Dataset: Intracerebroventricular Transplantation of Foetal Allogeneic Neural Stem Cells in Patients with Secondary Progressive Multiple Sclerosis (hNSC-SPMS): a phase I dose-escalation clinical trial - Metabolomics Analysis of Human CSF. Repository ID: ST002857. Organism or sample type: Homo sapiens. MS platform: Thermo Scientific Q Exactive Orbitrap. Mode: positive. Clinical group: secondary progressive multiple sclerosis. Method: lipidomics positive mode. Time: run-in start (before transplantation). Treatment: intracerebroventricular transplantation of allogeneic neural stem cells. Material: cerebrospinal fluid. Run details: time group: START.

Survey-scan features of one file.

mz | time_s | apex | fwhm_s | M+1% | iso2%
439.1864 | 37 | 2.7e4 | 8 | - | -
487.2801 | 37 | 1.7e4 | 5 | - | -
355.0280 | 38 | 1.4e5 | 9 | 20 | 19
241.0359 | 38 | 6.3e4 | 45 | - | -
198.9889 | 38 | 5.6e4 | 43 | - | -
535.0015 | 38 | 5.6e4 | 23 | - | -
435.0548 | 38 | 3.8e4 | 6 | - | -
281.9517 | 38 | 3.7e4 | 44 | - | -
416.1277 | 38 | 2.7e4 | 8 | - | -
288.9919 | 39 | 1.4e5 | 39 | - | -
407.1014 | 39 | 6.5e4 | 5 | - | -
370.9952 | 39 | 4.9e4 | 31 | - | -
391.0910 | 39 | 3.5e4 | 5 | - | -
362.9566 | 39 | 3.3e4 | 37 | - | -
411.2716 | 39 | 2.4e4 | 8 | - | -
309.2058 | 41 | 1.6e5 | 5 | - | -
345.0465 | 41 | 1.1e5 | 8 | - | -
279.0298 | 41 | 9.9e4 | 6 | - | -
339.0424 | 41 | 7.3e4 | 5 | - | -
286.0371 | 41 | 7.2e4 | 6 | - | -
367.0410 | 41 | 5.2e4 | 6 | - | -
301.0117 | 41 | 5.1e4 | 6 | - | -
287.0346 | 41 | 4.8e4 | 6 | - | -
385.1193 | 41 | 4.5e4 | 9 | - | -
367.0285 | 41 | 4.4e4 | 5 | - | -
326.0644 | 41 | 4.3e4 | 8 | - | -
361.0238 | 41 | 4.0e4 | 8 | - | -
347.0443 | 41 | 2.8e4 | 6 | - | -
369.2617 | 41 | 2.7e4 | 23 | - | -
568.9984 | 41 | 2.3e4 | 6 | - | -
430.2433 | 42 | 4.8e4 | 8 | - | -
156.1020 | 43 | 2.1e4 | 27 | - | -
271.0480 | 45 | 2.5e5 | 8 | - | -
229.0188 | 45 | 2.2e5 | 8 | - | -
397.0830 | 45 | 1.9e5 | 6 | 42 | 23
251.0367 | 45 | 1.8e5 | 6 | - | -
137.7191 | 45 | 1.7e5 | 5 | - | -
334.1157 | 45 | 1.6e5 | 6 | - | -
331.1055 | 45 | 1.6e5 | 8 | - | -
209.0113 | 45 | 1.5e5 | 6 | - | -
